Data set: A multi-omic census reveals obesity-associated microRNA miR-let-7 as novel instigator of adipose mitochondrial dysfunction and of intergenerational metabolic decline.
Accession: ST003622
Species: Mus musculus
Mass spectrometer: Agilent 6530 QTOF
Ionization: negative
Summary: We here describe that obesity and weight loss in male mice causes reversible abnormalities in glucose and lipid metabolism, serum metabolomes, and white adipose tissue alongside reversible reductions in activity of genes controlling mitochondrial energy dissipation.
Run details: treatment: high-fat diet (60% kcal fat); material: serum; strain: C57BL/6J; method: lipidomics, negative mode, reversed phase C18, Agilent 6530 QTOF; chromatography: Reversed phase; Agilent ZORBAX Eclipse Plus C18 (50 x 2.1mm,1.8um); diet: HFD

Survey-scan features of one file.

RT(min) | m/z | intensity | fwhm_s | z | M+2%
12.32 | 693.014 | 1.4e3 | 10 | - | -
12.32 | 227.203 | 1.2e3 | 26 | - | -
12.32 | 775.012 | 1.2e3 | 20 | - | -
12.33 | 814.996 | 1.4e3 | 25 | - | -
12.33 | 301.012 | 1.2e3 | 5 | - | -
12.33 | 138.022 | 1.2e3 | 9 | - | -
12.34 | 447.031 | 2.7e3 | 3 | - | -
12.34 | 253.037 | 1.7e3 | 5 | - | -
12.34 | 374.994 | 1.6e3 | 9 | - | -
12.34 | 192.962 | 1.3e3 | 22 | - | -
12.34 | 422.997 | 1.2e3 | 46 | - | -
12.34 | 620.029 | 1.1e3 | 89 | - | -
12.34 | 446.980 | 2.3e3 | 4 | - | -
12.34 | 203.034 | 1.6e3 | 10 | - | -
12.34 | 465.018 | 1.4e3 | 53 | - | -
12.34 | 435.172 | 1.3e3 | 11 | - | -
12.35 | 155.030 | 1.7e3 | 7 | - | -
12.35 | 309.175 | 1.5e3 | 3 | - | -
12.35 | 319.234 | 1.4e3 | 14 | - | -
12.35 | 482.151 | 1.4e3 | 15 | - | -
12.35 | 353.207 | 1.4e3 | 32 | - | -
12.35 | 142.120 | 1.3e3 | 7 | - | -
12.35 | 212.103 | 1.2e3 | 20 | - | -
12.36 | 422.132 | 2.5e3 | 48 | - | -
12.36 | 581.039 | 1.9e3 | 33 | - | -
12.36 | 311.169 | 1.7e3 | 96 | - | -
12.36 | 636.015 | 1.4e3 | 41 | - | -
12.36 | 581.394 | 1.1e3 | 65 | - | -
12.37 | 374.998 | 1.9e3 | 23 | - | -
12.38 | 663.034 | 1.8e3 | 28 | - | -
12.38 | 745.026 | 1.4e3 | 7 | - | -
12.38 | 179.061 | 1.3e3 | 18 | - | -
12.38 | 217.122 | 1.9e3 | 9 | - | -
12.38 | 375.180 | 1.4e3 | 10 | - | -
12.38 | 319.230 | 1.3e3 | 14 | - | -
12.38 | 325.183 | 1.3e3 | 13 | - | -
12.38 | 941.010 | 1.1e3 | 13 | - | -
12.39 | 240.100 | 2.3e3 | 35 | - | -
12.40 | 472.009 | 2.1e3 | 94 | - | -
12.40 | 309.177 | 1.7e3 | 9 | - | -
12.40 | 382.134 | 1.3e3 | 12 | - | -
12.40 | 465.012 | 1.2e3 | 5 | - | -
12.40 | 170.010 | 1.2e3 | 12 | - | -
12.41 | 376.104 | 1.2e3 | 13 | - | -
12.42 | 421.156 | 1.2e3 | 10 | - | -
12.43 | 636.018 | 1.4e3 | 11 | - | -
12.43 | 195.087 | 1.3e3 | 3 | - | -
12.43 | 294.180 | 1.1e3 | 28 | - | -
12.43 | 924.979 | 1.1e3 | 25 | - | -
12.44 | 239.001 | 1.5e3 | 31 | - | -
12.45 | 341.111 | 2.0e3 | 74 | - | -
12.45 | 449.014 | 1.6e3 | 5 | - | -
12.45 | 793.011 | 1.2e3 | 25 | - | -
12.46 | 182.991 | 1.1e3 | 15 | - | -
12.47 | 529.010 | 1.9e3 | 8 | - | -
12.47 | 241.092 | 1.1e3 | 3 | - | -
12.47 | 702.028 | 1.1e3 | 74 | - | -
12.48 | 282.978 | 1.9e3 | 29 | - | -
12.48 | 308.002 | 1.7e3 | 31 | - | -
12.48 | 1019.007 | 1.1e3 | 9 | - | -
12.48 | 447.032 | 2.6e3 | 3 | - | -
12.48 | 373.204 | 1.4e3 | 18 | - | -
12.48 | 169.065 | 1.2e3 | 8 | - | -
12.48 | 202.033 | 1.2e3 | 10 | - | -
12.49 | 511.351 | 2.6e3 | 123 | - | -
12.49 | 301.011 | 1.4e3 | 12 | - | -
12.49 | 303.004 | 1.2e3 | 12 | - | -
12.49 | 711.022 | 1.2e3 | 8 | - | -
12.49 | 189.090 | 1.2e3 | 19 | - | -
12.49 | 181.070 | 1.1e3 | 5 | - | -
12.50 | 155.029 | 1.7e3 | 11 | - | -
12.50 | 169.062 | 1.1e3 | 4 | - | -
12.51 | 745.031 | 1.4e3 | 6 | - | -
12.53 | 225.997 | 1.7e3 | 24 | - | -
12.53 | 449.011 | 1.7e3 | 5 | - | -
12.53 | 356.968 | 1.6e3 | 82 | - | -
12.53 | 656.887 | 1.5e3 | 11 | - | -
12.53 | 792.858 | 1.4e3 | 8 | - | -
12.53 | 203.104 | 1.2e3 | 17 | - | -
12.53 | 233.032 | 1.2e3 | 36 | - | -
12.53 | 195.082 | 1.2e3 | 4 | - | -
12.53 | 203.034 | 1.7e3 | 9 | - | -
12.53 | 311.166 | 1.2e3 | 4 | - | -
12.53 | 203.105 | 1.2e3 | 4 | - | -
12.53 | 792.868 | 1.2e3 | 6 | - | -
12.54 | 693.008 | 1.7e3 | 15 | - | -
12.55 | 248.963 | 3.1e3 | 90 | - | -
12.55 | 282.256 | 1.3e3 | 5 | - | -
12.56 | 283.036 | 3.1e3 | 3 | - | -
12.57 | 1080.984 | 1.2e3 | 21 | - | -
12.58 | 277.188 | 2.3e3 | 3 | - | -
12.58 | 297.084 | 1.2e3 | 13 | - | -
12.58 | 261.137 | 1.2e3 | 17 | - | -
12.58 | 241.093 | 1.1e3 | 10 | - | -
12.58 | 389.032 | 2.6e3 | 90 | - | -
12.58 | 151.001 | 1.3e3 | 89 | - | -
12.58 | 353.211 | 1.2e3 | 9 | - | -
12.58 | 292.037 | 1.1e3 | 10 | - | -
12.59 | 271.088 | 1.5e3 | 20 | - | -
12.59 | 1119.021 | 1.2e3 | 31 | - | -
12.59 | 169.022 | 1.1e3 | 6 | - | -
12.61 | 283.032 | 3.1e3 | 5 | - | -
12.61 | 319.232 | 1.6e3 | 43 | - | -
12.62 | 225.026 | 2.1e3 | 30 | - | -
12.62 | 529.011 | 1.7e3 | 2 | - | -
12.62 | 139.009 | 1.6e3 | 31 | - | -
12.62 | 423.125 | 1.3e3 | 13 | - | -
12.62 | 169.062 | 1.3e3 | 5 | - | -
12.63 | 240.099 | 2.2e3 | 5 | - | -
12.63 | 421.166 | 1.2e3 | 4 | - | -
12.63 | 430.972 | 1.2e3 | 17 | - | -
12.63 | 353.207 | 1.2e3 | 4 | - | -
12.63 | 547.018 | 1.2e3 | 30 | - | -
12.64 | 449.011 | 1.7e3 | 2 | - | -
12.65 | 422.995 | 1.3e3 | 29 | - | -
12.66 | 142.119 | 1.3e3 | 13 | - | -
12.66 | 538.025 | 1.3e3 | 57 | - | -
12.66 | 650.993 | 1.2e3 | 34 | - | -
12.66 | 181.074 | 1.2e3 | 3 | - | -
12.66 | 568.996 | 1.2e3 | 29 | - | -
12.66 | 376.101 | 1.1e3 | 3 | - | -
12.67 | 469.204 | 2.5e3 | 24 | - | -
12.67 | 421.159 | 1.2e3 | 7 | - | -
12.67 | 233.030 | 1.1e3 | 3 | - | -
12.67 | 482.156 | 1.1e3 | 7 | - | -
12.68 | 217.123 | 1.8e3 | 3 | - | -
12.68 | 197.964 | 1.6e3 | 9 | - | -
12.68 | 301.010 | 1.3e3 | 5 | - | -
12.69 | 283.036 | 3.0e3 | 4 | - | -
12.69 | 225.024 | 2.1e3 | 12 | - | -
12.69 | 775.005 | 1.3e3 | 15 | - | -
12.69 | 859.014 | 1.3e3 | 63 | - | -
12.69 | 373.203 | 1.2e3 | 7 | - | -
12.69 | 482.149 | 1.1e3 | 5 | - | -
12.70 | 799.034 | 1.2e3 | 17 | - | -
12.70 | 337.233 | 1.2e3 | 18 | - | -
12.71 | 423.123 | 1.5e3 | 3 | - | -
12.71 | 195.087 | 1.2e3 | 5 | - | -
12.71 | 367.027 | 1.1e3 | 5 | - | -
12.71 | 200.974 | 1.1e3 | 8 | - | -
12.72 | 155.002 | 2.8e3 | 45 | - | -
12.72 | 159.079 | 2.5e3 | 17 | - | -
12.72 | 101.001 | 2.5e3 | 37 | - | -
12.72 | 1031.006 | 1.2e3 | 48 | - | -
12.72 | 1125.040 | 1.2e3 | 34 | - | -
12.72 | 827.016 | 1.1e3 | 43 | - | -
12.72 | 977.019 | 1.1e3 | 7 | - | -
12.72 | 404.996 | 1.1e3 | 12 | - | -
12.72 | 283.033 | 2.7e3 | 6 | - | -
12.72 | 353.209 | 1.5e3 | 22 | - | -
12.72 | 745.023 | 1.4e3 | 23 | - | -
12.72 | 174.007 | 1.1e3 | 6 | - | -
12.73 | 551.219 | 2.0e3 | 8 | - | -
12.73 | 531.009 | 1.6e3 | 20 | - | -
12.73 | 793.016 | 1.2e3 | 10 | - | -
12.73 | 202.033 | 1.2e3 | 7 | - | -
12.73 | 179.065 | 1.2e3 | 12 | - | -
12.74 | 675.024 | 2.4e3 | 119 | - | -
12.74 | 197.967 | 1.2e3 | 6 | - | -
12.75 | 895.012 | 1.4e3 | 44 | - | -
12.76 | 225.996 | 1.8e3 | 4 | - | -
12.76 | 221.003 | 1.5e3 | 39 | - | -
12.76 | 446.203 | 1.5e3 | 10 | - | -
12.76 | 179.059 | 1.5e3 | 18 | - | -
12.76 | 376.104 | 1.1e3 | 12 | - | -
12.77 | 365.030 | 2.9e3 | 37 | - | -
12.77 | 520.971 | 2.4e3 | 61 | - | -
12.78 | 528.984 | 2.0e3 | 6 | - | -
12.78 | 374.999 | 1.4e3 | 11 | - | -
12.78 | 478.991 | 1.2e3 | 16 | - | -
12.79 | 896.993 | 1.1e3 | 15 | - | -
12.80 | 909.005 | 1.2e3 | 23 | - | -
12.80 | 489.297 | 1.2e3 | 9 | - | -
12.81 | 611.013 | 2.0e3 | 3 | - | -
12.81 | 225.025 | 2.0e3 | 15 | - | -
12.81 | 423.123 | 1.3e3 | 8 | - | -
12.81 | 376.100 | 1.1e3 | 15 | - | -
12.81 | 198.038 | 1.1e3 | 6 | - | -
12.82 | 299.146 | 1.3e3 | 3 | - | -
12.82 | 449.014 | 1.6e3 | 5 | - | -
12.82 | 792.862 | 1.2e3 | 10 | - | -
12.82 | 463.186 | 1.2e3 | 4 | - | -
12.82 | 775.015 | 1.2e3 | 5 | - | -
12.82 | 202.035 | 1.2e3 | 5 | - | -
12.82 | 482.153 | 1.1e3 | 12 | - | -
12.83 | 613.013 | 1.9e3 | 10 | - | -
12.84 | 807.004 | 1.2e3 | 3 | - | -
12.85 | 613.010 | 2.2e3 | 48 | - | -
12.85 | 270.093 | 1.5e3 | 42 | - | -
12.85 | 529.030 | 1.4e3 | 6 | - | -
12.86 | 620.025 | 1.3e3 | 15 | - | -
12.86 | 241.097 | 1.3e3 | 14 | - | -
12.86 | 142.119 | 1.2e3 | 8 | - | -
12.86 | 200.975 | 1.1e3 | 10 | - | -
12.87 | 465.017 | 1.3e3 | 18 | - | -
12.87 | 179.062 | 1.3e3 | 12 | - | -
12.87 | 401.233 | 1.1e3 | 9 | - | -
12.87 | 374.996 | 1.4e3 | 8 | - | -
12.87 | 197.965 | 1.4e3 | 69 | - | -
12.87 | 373.204 | 1.1e3 | 4 | - | -
